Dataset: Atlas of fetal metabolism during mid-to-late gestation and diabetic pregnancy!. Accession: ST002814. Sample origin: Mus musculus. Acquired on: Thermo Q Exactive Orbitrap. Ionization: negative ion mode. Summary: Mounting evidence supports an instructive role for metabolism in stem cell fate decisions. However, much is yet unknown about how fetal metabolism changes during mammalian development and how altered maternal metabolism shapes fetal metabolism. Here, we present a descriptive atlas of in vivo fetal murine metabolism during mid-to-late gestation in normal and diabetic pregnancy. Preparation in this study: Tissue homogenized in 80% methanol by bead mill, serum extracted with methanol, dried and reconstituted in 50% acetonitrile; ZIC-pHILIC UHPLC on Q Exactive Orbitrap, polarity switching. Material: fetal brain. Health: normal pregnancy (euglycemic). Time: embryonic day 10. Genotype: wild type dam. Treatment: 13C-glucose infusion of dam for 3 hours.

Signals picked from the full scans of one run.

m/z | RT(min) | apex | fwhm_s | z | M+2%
182.9350 | 7.30 | 9.9e4 | 16 | - | -
182.9883 | 7.30 | 9.0e4 | 22 | - | -
140.0703 | 7.30 | 8.6e4 | 38 | - | -
404.1121 | 7.30 | 6.5e4 | 19 | - | -
387.1641 | 7.30 | 5.1e4 | 13 | - | -
88.0172 | 7.30 | 4.3e4 | 13 | - | -
157.0605 | 7.30 | 2.9e4 | 51 | - | -
124.0223 | 7.35 | 3.0e5 | 25 | - | -
304.0701 | 7.35 | 2.9e5 | 22 | 1 | -
147.0670 | 7.35 | 2.6e5 | 13 | - | -
505.1049 | 7.35 | 2.3e5 | 16 | - | -
123.9991 | 7.35 | 2.2e5 | 19 | - | -
630.1193 | 7.35 | 1.9e5 | 19 | - | -
755.1338 | 7.35 | 1.3e5 | 16 | - | -
310.0902 | 7.35 | 1.3e5 | 22 | - | -
880.1491 | 7.35 | 1.1e5 | 16 | - | -
181.0373 | 7.35 | 6.2e4 | 19 | - | -
249.0630 | 7.35 | 6.2e4 | 13 | - | -
186.1125 | 7.35 | 5.5e4 | 70 | - | -
364.0911 | 7.35 | 4.7e4 | 22 | - | -
125.9865 | 7.35 | 3.9e4 | 13 | - | -
184.9323 | 7.35 | 3.7e4 | 13 | - | -
184.9869 | 7.35 | 3.1e4 | 16 | - | -
361.0914 | 7.35 | 2.5e4 | 25 | - | -
105.0543 | 7.35 | 2.2e4 | 92 | - | -
124.0249 | 7.40 | 3.2e5 | 19 | - | -
84.0077 | 7.40 | 3.0e5 | 233 | - | -
123.9874 | 7.40 | 2.9e5 | 22 | - | -
124.0146 | 7.40 | 2.4e5 | 16 | - | -
208.9848 | 7.40 | 2.2e5 | 25 | - | -
163.9985 | 7.40 | 1.7e5 | 32 | - | -
123.9938 | 7.40 | 1.4e5 | 19 | - | -
374.0357 | 7.40 | 1.1e5 | 25 | - | -
145.0792 | 7.40 | 6.8e4 | 16 | - | -
167.9961 | 7.40 | 5.7e4 | 19 | - | -
202.0711 | 7.40 | 4.4e4 | 19 | - | -
197.9744 | 7.40 | 3.8e4 | 28 | - | -
334.0708 | 7.40 | 3.3e4 | 13 | - | -
73.5672 | 7.40 | 3.1e4 | 19 | - | -
81.9514 | 7.40 | 2.9e4 | 13 | - | -
281.2479 | 7.40 | 2.3e4 | 89 | - | -
125.0030 | 7.46 | 2.9e5 | 22 | - | -
749.0793 | 7.46 | 2.8e5 | 22 | 1 | 30
874.0936 | 7.46 | 1.9e5 | 19 | 1 | 36
182.8963 | 7.46 | 8.4e4 | 48 | - | -
999.1091 | 7.46 | 7.5e4 | 16 | - | -
210.9820 | 7.46 | 7.0e4 | 22 | - | -
190.0133 | 7.46 | 5.5e4 | 22 | - | -
249.0347 | 7.46 | 4.6e4 | 22 | - | -
329.1233 | 7.46 | 4.4e4 | 38 | - | -
125.9639 | 7.46 | 3.8e4 | 19 | - | -
207.9887 | 7.46 | 3.6e4 | 31 | - | -
106.9793 | 7.46 | 3.3e4 | 19 | - | -
270.0647 | 7.46 | 3.0e4 | 16 | - | -
163.9861 | 7.46 | 2.6e4 | 25 | - | -
94.9899 | 7.46 | 2.6e4 | 89 | - | -
185.0443 | 7.46 | 2.4e4 | 31 | - | -
228.0802 | 7.46 | 2.3e4 | 16 | - | -
242.9905 | 7.46 | 2.3e4 | 19 | - | -
757.1303 | 7.46 | 2.1e4 | 13 | - | -
123.9973 | 7.51 | 2.4e5 | 22 | - | -
787.1151 | 7.51 | 1.8e5 | 22 | 1 | 17
471.0690 | 7.51 | 1.8e5 | 19 | 1 | -
191.0550 | 7.51 | 1.6e5 | 35 | - | -
665.1103 | 7.51 | 1.5e5 | 22 | 1 | 46
145.1064 | 7.51 | 1.2e5 | 22 | - | -
173.0443 | 7.51 | 1.1e5 | 44 | - | -
182.9712 | 7.51 | 8.1e4 | 152 | - | -
349.0648 | 7.51 | 7.7e4 | 19 | - | -
142.9972 | 7.51 | 7.4e4 | 38 | - | -
298.0223 | 7.51 | 6.9e4 | 16 | - | -
351.0717 | 7.51 | 5.6e4 | 16 | - | -
170.0447 | 7.51 | 5.0e4 | 41 | - | -
126.0389 | 7.51 | 4.6e4 | 22 | - | -
309.1085 | 7.51 | 3.9e4 | 19 | - | -
350.0682 | 7.51 | 3.1e4 | 19 | - | -
257.1024 | 7.51 | 2.8e4 | 19 | - | -
808.1683 | 7.51 | 2.5e4 | 13 | - | -
145.0732 | 7.51 | 2.5e4 | 13 | - | -
212.9975 | 7.51 | 2.4e4 | 16 | - | -
246.9608 | 7.51 | 2.1e4 | 31 | - | -
113.0593 | 7.51 | 1.9e4 | 16 | - | -
127.0499 | 7.57 | 2.9e5 | 22 | 1 | 8
316.0335 | 7.57 | 2.5e5 | 25 | - | -
540.0523 | 7.57 | 1.9e5 | 22 | 1 | -
124.0264 | 7.57 | 1.3e5 | 19 | - | -
646.0470 | 7.57 | 7.5e4 | 25 | - | -
73.5679 | 7.57 | 6.6e4 | 16 | - | -
121.0394 | 7.57 | 6.3e4 | 25 | - | -
175.0315 | 7.57 | 4.6e4 | 13 | - | -
174.9610 | 7.57 | 4.6e4 | 19 | - | -
125.0341 | 7.57 | 4.4e4 | 22 | - | -
111.0186 | 7.57 | 4.2e4 | 47 | - | -
299.0312 | 7.57 | 4.0e4 | 22 | - | -
124.0285 | 7.57 | 3.9e4 | 19 | - | -
382.5494 | 7.57 | 3.9e4 | 13 | - | -
110.0069 | 7.57 | 3.5e4 | 22 | - | -
153.0180 | 7.57 | 3.2e4 | 19 | - | -
124.0317 | 7.57 | 2.9e4 | 19 | - | -
236.0767 | 7.57 | 2.7e4 | 25 | - | -
325.1247 | 7.57 | 2.5e4 | 16 | - | -
270.0284 | 7.57 | 2.4e4 | 13 | - | -
291.1305 | 7.57 | 2.3e4 | 13 | - | -
113.0342 | 7.62 | 2.3e5 | 22 | - | -
521.0325 | 7.62 | 1.5e5 | 22 | - | -
114.0183 | 7.62 | 1.1e5 | 19 | - | -
341.0504 | 7.62 | 8.7e4 | 16 | - | -
254.0146 | 7.62 | 7.4e4 | 19 | - | -
396.0174 | 7.62 | 6.9e4 | 31 | - | -
912.1295 | 7.62 | 6.0e4 | 19 | 1 | -
771.0618 | 7.62 | 5.9e4 | 22 | - | -
379.0679 | 7.62 | 5.0e4 | 13 | - | -
365.1346 | 7.62 | 4.0e4 | 22 | - | -
771.1199 | 7.62 | 3.0e4 | 13 | - | -
523.0280 | 7.62 | 3.0e4 | 19 | - | -
896.0743 | 7.62 | 3.0e4 | 19 | - | -
241.0110 | 7.62 | 2.9e4 | 19 | - | -
323.0725 | 7.62 | 2.6e4 | 12 | - | -
214.0709 | 7.62 | 2.6e4 | 22 | - | -
182.9469 | 7.62 | 2.3e4 | 53 | - | -
99.0437 | 7.62 | 1.8e4 | 25 | - | -
279.0762 | 7.67 | 2.4e5 | 35 | - | -
371.0822 | 7.67 | 1.6e5 | 19 | - | -
320.0648 | 7.67 | 1.4e5 | 35 | - | -
292.0580 | 7.67 | 1.1e5 | 19 | - | -
471.1038 | 7.67 | 9.9e4 | 19 | - | -
256.0601 | 7.67 | 7.5e4 | 16 | - | -
286.9773 | 7.67 | 7.4e4 | 22 | - | -
396.0050 | 7.67 | 7.1e4 | 19 | - | -
175.0847 | 7.67 | 6.6e4 | 22 | - | -
417.9998 | 7.67 | 6.5e4 | 12 | - | -
401.9453 | 7.67 | 6.3e4 | 32 | - | -
321.1295 | 7.67 | 5.2e4 | 19 | - | -
278.9979 | 7.67 | 4.4e4 | 25 | - | -
337.0887 | 7.67 | 4.4e4 | 16 | - | -
165.0740 | 7.67 | 4.2e4 | 19 | - | -
351.0560 | 7.67 | 4.1e4 | 19 | - | -
124.0166 | 7.67 | 3.8e4 | 16 | - | -
253.0014 | 7.67 | 3.8e4 | 19 | - | -
356.9751 | 7.67 | 3.7e4 | 16 | - | -
195.0592 | 7.67 | 3.7e4 | 13 | - | -
585.1231 | 7.67 | 3.3e4 | 22 | - | -
131.0844 | 7.67 | 3.3e4 | 19 | - | -
411.9821 | 7.67 | 3.3e4 | 28 | - | -
182.9739 | 7.67 | 3.3e4 | 82 | - | -
387.0771 | 7.67 | 3.1e4 | 12 | - | -
174.0763 | 7.67 | 2.5e4 | 19 | - | -
202.1186 | 7.67 | 2.5e4 | 13 | - | -
174.9994 | 7.67 | 2.4e4 | 25 | - | -
132.0420 | 7.67 | 2.4e4 | 12 | - | -
276.1095 | 7.67 | 2.3e4 | 19 | - | -
418.0915 | 7.67 | 2.2e4 | 16 | - | -
395.0115 | 7.67 | 2.1e4 | 13 | - | -
131.0046 | 7.67 | 2.1e4 | 13 | - | -
155.0579 | 7.67 | 1.8e4 | 28 | - | -
221.0761 | 7.72 | 1.8e5 | 19 | 1 | 14
377.0010 | 7.72 | 1.4e5 | 19 | - | -
444.1711 | 7.72 | 1.3e5 | 22 | - | -
367.0508 | 7.72 | 1.2e5 | 22 | - | -
466.1220 | 7.72 | 1.2e5 | 19 | - | -
569.1853 | 7.72 | 9.3e4 | 16 | - | -
278.0421 | 7.72 | 7.5e4 | 16 | - | -
556.1042 | 7.72 | 6.5e4 | 13 | - | -
167.0424 | 7.72 | 5.8e4 | 25 | - | -
255.0084 | 7.72 | 5.1e4 | 16 | - | -
375.9488 | 7.72 | 4.0e4 | 16 | - | -
299.9683 | 7.72 | 3.2e4 | 35 | - | -
174.9644 | 7.72 | 3.1e4 | 19 | - | -
376.0047 | 7.72 | 3.1e4 | 16 | - | -
342.0967 | 7.72 | 3.0e4 | 13 | - | -
91.0386 | 7.72 | 2.4e4 | 92 | - | -
383.0462 | 7.72 | 2.0e4 | 22 | - | -
183.0288 | 7.77 | 1.2e5 | 85 | - | -
341.1080 | 7.77 | 1.1e5 | 25 | - | -
264.1084 | 7.77 | 1.1e5 | 22 | - | -
175.0600 | 7.77 | 1.0e5 | 38 | - | -
453.0724 | 7.77 | 9.3e4 | 13 | - | -
130.9994 | 7.77 | 8.5e4 | 13 | - | -
182.9546 | 7.77 | 7.9e4 | 60 | - | -
123.9008 | 7.77 | 5.5e4 | 92 | - | -
168.0489 | 7.77 | 4.2e4 | 539 | - | -
185.0267 | 7.77 | 3.5e4 | 162 | - | -
313.0706 | 7.77 | 3.3e4 | 13 | - | -
95.0037 | 7.77 | 3.0e4 | 92 | - | -
359.1676 | 7.77 | 2.9e4 | 13 | - | -
278.2482 | 7.77 | 2.1e4 | 92 | - | -
152.5332 | 7.83 | 2.6e5 | 22 | 2 | -
263.0086 | 7.83 | 2.1e5 | 19 | - | -
328.0576 | 7.83 | 1.6e5 | 12 | - | -
271.0601 | 7.83 | 9.9e4 | 12 | - | -
217.0820 | 7.83 | 8.8e4 | 22 | - | -
339.0623 | 7.83 | 7.1e4 | 12 | - | -
306.2186 | 7.83 | 6.5e4 | 19 | - | -
306.0941 | 7.83 | 6.1e4 | 19 | - | -
324.0929 | 7.83 | 5.6e4 | 19 | - | -
182.9291 | 7.83 | 3.5e4 | 95 | - | -
236.0299 | 7.83 | 3.0e4 | 12 | - | -
295.0929 | 7.83 | 2.8e4 | 19 | - | -
157.0858 | 7.83 | 2.6e4 | 95 | - | -
198.9531 | 7.83 | 1.9e4 | 13 | - | -
176.0428 | 7.83 | 1.9e4 | 13 | - | -
145.0493 | 7.88 | 2.0e5 | 22 | - | -
193.0343 | 7.88 | 8.9e4 | 22 | - | -
307.1140 | 7.88 | 8.9e4 | 19 | - | -
320.0103 | 7.88 | 8.5e4 | 12 | 1 | -
521.1307 | 7.88 | 7.8e4 | 12 | - | -
302.0986 | 7.88 | 7.7e4 | 16 | - | -
166.0166 | 7.88 | 7.3e4 | 22 | - | -
338.0723 | 7.88 | 6.2e4 | 16 | - | -
163.0512 | 7.88 | 5.1e4 | 19 | - | -
272.0883 | 7.88 | 5.0e4 | 25 | - | -
291.0767 | 7.88 | 4.6e4 | 16 | - | -
180.0289 | 7.88 | 4.1e4 | 28 | - | -
454.1254 | 7.88 | 3.1e4 | 12 | - | -
168.0232 | 7.88 | 2.4e4 | 16 | - | -
155.0335 | 7.88 | 2.1e4 | 16 | - | -
139.0056 | 7.88 | 2.0e4 | 25 | - | -
489.1413 | 7.93 | 2.1e5 | 15 | 1 | -
119.0336 | 7.93 | 1.4e5 | 98 | - | -
289.0697 | 7.93 | 1.2e5 | 19 | 1 | -
204.0503 | 7.93 | 9.5e4 | 19 | - | -
361.1010 | 7.93 | 9.0e4 | 15 | - | -
301.1145 | 7.93 | 7.9e4 | 19 | - | -
146.0303 | 7.93 | 5.4e4 | 25 | - | -
107.0440 | 7.93 | 4.8e4 | 25 | - | -
469.1253 | 7.93 | 4.8e4 | 12 | - | -
357.1329 | 7.93 | 4.7e4 | 31 | - | -
337.1276 | 7.93 | 4.0e4 | 34 | - | -
243.0615 | 7.93 | 3.7e4 | 12 | - | -
193.0254 | 7.93 | 3.5e4 | 60 | - | -
637.1909 | 7.93 | 3.4e4 | 16 | - | -
201.0394 | 7.93 | 3.0e4 | 47 | - | -
303.1213 | 7.93 | 2.6e4 | 16 | - | -
287.1001 | 7.93 | 2.5e4 | 25 | - | -
294.0744 | 7.93 | 2.4e4 | 19 | - | -
72.0077 | 7.93 | 2.2e4 | 38 | - | -
85.0029 | 7.93 | 1.9e4 | 53 | - | -
293.0985 | 7.98 | 2.2e5 | 22 | - | -
397.1136 | 7.98 | 1.4e5 | 19 | - | -
146.0213 | 7.98 | 1.3e5 | 16 | 1 | -
105.0372 | 7.98 | 1.1e5 | 22 | - | -
295.1049 | 7.98 | 1.1e5 | 22 | - | -
351.0928 | 7.98 | 8.2e4 | 31 | - | -
96.9572 | 7.98 | 7.9e4 | 28 | - | -
148.0570 | 7.98 | 7.4e4 | 22 | - | -
244.1608 | 7.98 | 7.2e4 | 25 | - | -
96.9777 | 7.98 | 6.4e4 | 31 | - | -
189.0394 | 7.98 | 6.0e4 | 53 | - | -
96.9713 | 7.98 | 5.6e4 | 22 | - | -
292.0674 | 7.98 | 5.1e4 | 22 | - | -
244.0479 | 7.98 | 4.7e4 | 19 | - | -
544.1658 | 7.98 | 4.6e4 | 12 | - | -
296.1083 | 7.98 | 4.3e4 | 16 | - | -
186.0246 | 7.98 | 3.3e4 | 22 | - | -
152.0007 | 7.98 | 2.3e4 | 16 | - | -
219.0500 | 7.98 | 2.3e4 | 31 | - | -
128.0725 | 7.98 | 2.1e4 | 12 | - | -
110.0233 | 7.98 | 1.8e4 | 19 | - | -
164.9539 | 7.98 | 1.8e4 | 60 | - | -
381.2020 | 7.98 | 1.5e4 | 38 | - | -
74.0233 | 8.03 | 3.3e5 | 22 | - | -
152.0105 | 8.03 | 3.2e5 | 22 | - | -
156.0288 | 8.03 | 3.0e5 | 22 | - | -
225.0636 | 8.03 | 2.5e5 | 22 | - | -
427.1239 | 8.03 | 2.4e5 | 19 | - | -
168.0418 | 8.03 | 2.2e5 | 22 | - | -
147.0418 | 8.03 | 2.2e5 | 22 | 1 | 26
168.0266 | 8.03 | 1.9e5 | 34 | - | -
659.2300 | 8.03 | 1.8e5 | 19 | 1 | 57
200.0681 | 8.03 | 1.6e5 | 19 | - | -
280.0350 | 8.03 | 1.6e5 | 19 | - | -
104.0613 | 8.03 | 1.3e5 | 19 | - | -
95.9604 | 8.03 | 1.3e5 | 22 | - | -
365.1238 | 8.03 | 1.2e5 | 16 | - | -
228.0633 | 8.03 | 1.1e5 | 22 | - | -
258.0379 | 8.03 | 8.7e4 | 16 | - | -
294.1016 | 8.03 | 8.6e4 | 16 | - | -
98.9724 | 8.03 | 7.4e4 | 19 | - | -
695.2427 | 8.03 | 7.1e4 | 13 | - | -
478.1704 | 8.03 | 7.0e4 | 19 | 1 | -
842.2954 | 8.03 | 6.4e4 | 16 | 1 | -
218.0345 | 8.03 | 5.8e4 | 19 | - | -
283.0974 | 8.03 | 5.5e4 | 25 | - | -
512.1766 | 8.03 | 5.0e4 | 16 | - | -
169.0298 | 8.03 | 4.6e4 | 34 | - | -
441.1032 | 8.03 | 4.5e4 | 16 | - | -
681.2108 | 8.03 | 4.1e4 | 22 | - | -
247.0927 | 8.03 | 3.6e4 | 28 | - | -
105.0647 | 8.03 | 3.1e4 | 16 | - | -
202.0023 | 8.03 | 3.0e4 | 31 | - | -
207.0501 | 8.03 | 3.0e4 | 41 | - | -
184.0005 | 8.03 | 2.6e4 | 28 | - | -
166.0650 | 8.03 | 2.4e4 | 54 | - | -
254.2483 | 8.03 | 2.3e4 | 89 | - | -
697.2494 | 8.03 | 2.1e4 | 13 | - | -
94.9547 | 8.03 | 2.0e4 | 44 | - | -
88.9866 | 8.03 | 1.5e4 | 41 | - | -
146.0508 | 8.08 | 3.3e5 | 22 | - | -
315.0801 | 8.08 | 1.7e5 | 28 | - | -
146.0362 | 8.08 | 1.5e5 | 16 | - | -
146.0563 | 8.08 | 1.4e5 | 19 | - | -
476.1638 | 8.08 | 1.3e5 | 22 | 1 | -
146.0320 | 8.08 | 1.3e5 | 19 | - | -
96.9936 | 8.08 | 1.1e5 | 22 | - | -
96.9582 | 8.08 | 1.0e5 | 22 | - | -
146.0344 | 8.08 | 1.0e5 | 19 | - | -
244.0164 | 8.08 | 9.1e4 | 19 | - | -
317.0867 | 8.08 | 8.7e4 | 25 | - | -
96.9789 | 8.08 | 8.6e4 | 19 | - | -
148.0578 | 8.08 | 8.5e4 | 13 | - | -
316.0834 | 8.08 | 7.6e4 | 25 | - | -
174.0303 | 8.08 | 7.3e4 | 16 | - | -
397.1287 | 8.08 | 7.1e4 | 25 | - | -
294.0505 | 8.08 | 6.6e4 | 16 | - | -
180.9509 | 8.08 | 6.1e4 | 38 | - | -
498.1465 | 8.08 | 5.5e4 | 25 | 1 | -
96.9647 | 8.08 | 4.8e4 | 28 | - | -
548.1898 | 8.08 | 4.8e4 | 16 | - | -
226.0477 | 8.08 | 4.7e4 | 22 | - | -
148.0759 | 8.08 | 4.1e4 | 13 | - | -
245.0557 | 8.08 | 3.7e4 | 22 | - | -
318.0901 | 8.08 | 3.5e4 | 19 | - | -
96.9822 | 8.08 | 3.4e4 | 41 | - | -
152.0341 | 8.08 | 3.2e4 | 360 | - | -
154.0260 | 8.08 | 3.1e4 | 19 | - | -
244.1108 | 8.08 | 3.1e4 | 16 | - | -
500.1520 | 8.08 | 2.8e4 | 19 | - | -
182.9794 | 8.08 | 2.8e4 | 86 | - | -
146.0240 | 8.14 | 2.4e5 | 28 | - | -
166.0281 | 8.14 | 1.5e5 | 22 | 1 | -
173.9803 | 8.14 | 1.2e5 | 16 | - | -
244.0981 | 8.14 | 7.4e4 | 22 | - | -
170.0331 | 8.14 | 5.9e4 | 31 | - | -
213.0160 | 8.14 | 5.6e4 | 22 | - | -
283.1042 | 8.14 | 5.3e4 | 16 | - | -
297.0819 | 8.14 | 4.3e4 | 19 | - | -
131.0812 | 8.14 | 3.7e4 | 22 | - | -
174.0543 | 8.14 | 3.4e4 | 13 | - | -
343.0903 | 8.14 | 3.4e4 | 16 | - | -
174.0100 | 8.14 | 3.0e4 | 25 | - | -
266.0405 | 8.14 | 2.9e4 | 35 | - | -
117.0538 | 8.14 | 2.5e4 | 92 | - | -
241.2165 | 8.14 | 2.0e4 | 95 | - | -
343.1266 | 8.19 | 1.9e5 | 19 | - | -
114.0182 | 8.19 | 1.9e5 | 19 | - | -
142.0496 | 8.19 | 1.3e5 | 25 | - | -
132.0113 | 8.19 | 1.2e5 | 16 | - | -
334.1247 | 8.19 | 1.2e5 | 19 | - | -
131.9877 | 8.19 | 7.3e4 | 16 | - | -
175.0367 | 8.19 | 6.0e4 | 16 | - | -
211.0238 | 8.19 | 5.9e4 | 19 | - | -
244.9639 | 8.19 | 5.6e4 | 555 | - | -
132.0330 | 8.19 | 5.3e4 | 16 | - | -
178.0533 | 8.19 | 4.9e4 | 19 | - | -
490.1794 | 8.19 | 4.7e4 | 13 | - | -
673.2453 | 8.19 | 4.7e4 | 13 | - | -
160.1140 | 8.19 | 3.2e4 | 13 | - | -
160.0815 | 8.19 | 3.1e4 | 12 | - | -
632.1712 | 8.19 | 2.8e4 | 85 | - | -
382.0994 | 8.19 | 2.6e4 | 16 | - | -
449.1060 | 8.19 | 2.5e4 | 22 | - | -
115.0022 | 8.24 | 3.2e5 | 22 | 1 | 6
88.0390 | 8.24 | 2.7e5 | 22 | - | -
315.0952 | 8.24 | 1.9e5 | 19 | 1 | -
301.0646 | 8.24 | 1.2e5 | 16 | - | -
247.0387 | 8.24 | 1.0e5 | 19 | - | -
302.0679 | 8.24 | 4.9e4 | 12 | - | -
303.0714 | 8.24 | 4.8e4 | 12 | - | -
89.0422 | 8.24 | 4.0e4 | 22 | - | -
329.0956 | 8.24 | 4.0e4 | 12 | - | -
94.9916 | 8.24 | 3.3e4 | 54 | - | -
321.0864 | 8.24 | 3.1e4 | 19 | - | -
160.0376 | 8.24 | 2.6e4 | 13 | - | -
224.0820 | 8.24 | 2.5e4 | 83 | - | -
137.0231 | 8.24 | 2.5e4 | 44 | - | -
349.1196 | 8.24 | 2.4e4 | 31 | - | -
86.0233 | 8.24 | 1.8e4 | 16 | - | -
157.0605 | 8.24 | 1.8e4 | 45 | - | -
131.0336 | 8.29 | 2.5e5 | 22 | 1 | -
300.0482 | 8.29 | 1.8e5 | 19 | 1 | 11
132.0122 | 8.29 | 1.6e5 | 19 | 1 | -
181.0132 | 8.29 | 1.6e5 | 22 | - | -
287.0492 | 8.29 | 1.1e5 | 13 | - | -
131.9897 | 8.29 | 9.1e4 | 13 | - | -
182.0421 | 8.29 | 8.6e4 | 19 | - | -
305.9949 | 8.29 | 6.4e4 | 13 | - | -
337.0775 | 8.29 | 5.8e4 | 16 | - | -
144.9741 | 8.29 | 4.6e4 | 76 | - | -
132.0218 | 8.29 | 4.0e4 | 19 | - | -
132.0172 | 8.29 | 3.2e4 | 16 | - | -
132.0078 | 8.29 | 3.2e4 | 13 | - | -
306.0500 | 8.29 | 3.1e4 | 13 | - | -
236.0767 | 8.29 | 3.0e4 | 13 | - | -
278.0513 | 8.29 | 2.8e4 | 13 | - | -
112.0152 | 8.29 | 2.2e4 | 13 | - | -
154.0108 | 8.35 | 1.3e5 | 16 | - | -
115.0386 | 8.35 | 8.6e4 | 95 | - | -
558.0629 | 8.35 | 7.9e4 | 19 | - | -
243.0979 | 8.35 | 6.0e4 | 19 | - | -
191.0089 | 8.35 | 5.5e4 | 16 | - | -
